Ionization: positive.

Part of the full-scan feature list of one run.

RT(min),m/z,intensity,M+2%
0.08,316.050,8.0e3,-
0.11,220.020,6.7e3,-
0.12,279.089,7.4e3,-
0.21,231.904,6.4e3,-
0.23,273.955,1.5e4,-
0.23,231.907,5.8e3,-
0.23,272.929,5.7e3,-
0.25,232.927,7.0e3,-
0.25,279.089,6.8e3,-
0.26,273.951,1.5e4,-
0.26,220.023,7.4e3,-
0.26,215.092,7.1e3,-
0.27,289.927,5.2e3,-
0.28,203.220,1.7e4,-
0.29,129.135,1.1e4,-
0.29,146.162,7.6e3,-
0.30,215.221,1.5e4,-
0.30,112.109,8.1e3,-
0.30,270.666,7.2e3,-
0.30,187.054,2.4e4,14
0.30,257.975,2.1e4,-
0.30,142.587,8.3e3,-
0.30,145.005,8.0e3,-
0.30,168.563,7.2e3,-
0.30,300.072,5.9e3,-
0.30,186.034,5.4e3,-
0.31,171.099,3.2e4,-
0.31,260.007,3.2e4,-
0.31,151.033,2.7e4,-
0.31,82.012,2.7e4,-
0.31,95.057,2.6e4,-
0.31,206.616,2.5e4,-
0.31,198.938,1.8e4,-
0.31,169.042,1.6e4,-
0.31,301.035,1.5e4,-
0.31,146.026,1.4e4,-
0.31,182.091,1.1e4,-
0.31,126.995,1.0e4,-
0.31,210.594,1.0e4,-
0.31,341.191,9.7e3,-
0.31,323.090,8.4e3,-
0.31,182.589,7.5e3,-
0.31,168.022,7.3e3,-
0.31,195.084,7.2e3,-
0.31,216.947,7.2e3,-
0.31,204.132,2.2e4,-
0.31,239.966,1.9e4,-
0.31,234.144,1.7e4,-
0.31,398.214,1.2e4,-
0.31,73.529,6.2e3,-
0.32,147.111,2.6e4,-
0.32,84.078,1.5e4,-
0.32,458.150,6.8e3,-
0.32,131.086,5.2e3,-
0.32,424.893,2.0e4,-
0.32,272.943,1.6e4,-
0.32,389.019,1.3e4,-
0.32,356.906,8.1e3,-
0.32,492.883,8.1e3,-
0.32,169.092,8.1e3,-
0.32,306.888,7.0e3,-
0.33,320.868,3.1e4,-
0.33,358.999,2.3e4,-
0.33,327.051,2.2e4,-
0.33,440.867,2.0e4,-
0.33,456.845,1.2e4,-
0.33,508.855,1.1e4,-
0.33,644.834,9.4e3,-
0.33,576.842,8.9e3,-
0.33,660.808,8.8e3,-
0.33,524.831,8.6e3,-
0.33,712.823,7.6e3,-
0.33,630.947,5.4e3,-
0.33,326.886,3.4e4,-
0.33,886.764,3.2e4,-
0.33,650.850,3.1e4,-
0.33,106.948,3.0e4,-
0.33,362.925,2.9e4,-
0.33,834.751,2.9e4,-
0.33,260.895,2.8e4,-
0.33,630.787,2.8e4,-
0.33,480.835,2.6e4,-
0.33,342.860,2.6e4,-
0.33,216.011,2.3e4,-
0.33,902.739,2.3e4,-
0.33,954.746,2.1e4,-
0.33,786.827,1.8e4,-
0.33,124.919,1.8e4,-
0.33,970.724,1.7e4,-
0.33,396.872,1.6e4,-
0.33,310.911,1.6e4,-
0.33,200.038,1.4e4,-
0.33,938.778,1.3e4,-
0.33,566.889,1.2e4,-
0.33,496.807,1.2e4,-
0.33,854.815,1.2e4,-
0.33,548.823,1.2e4,-
0.33,616.812,1.1e4,-
0.33,90.974,8.6e3,-
0.33,448.884,8.2e3,-
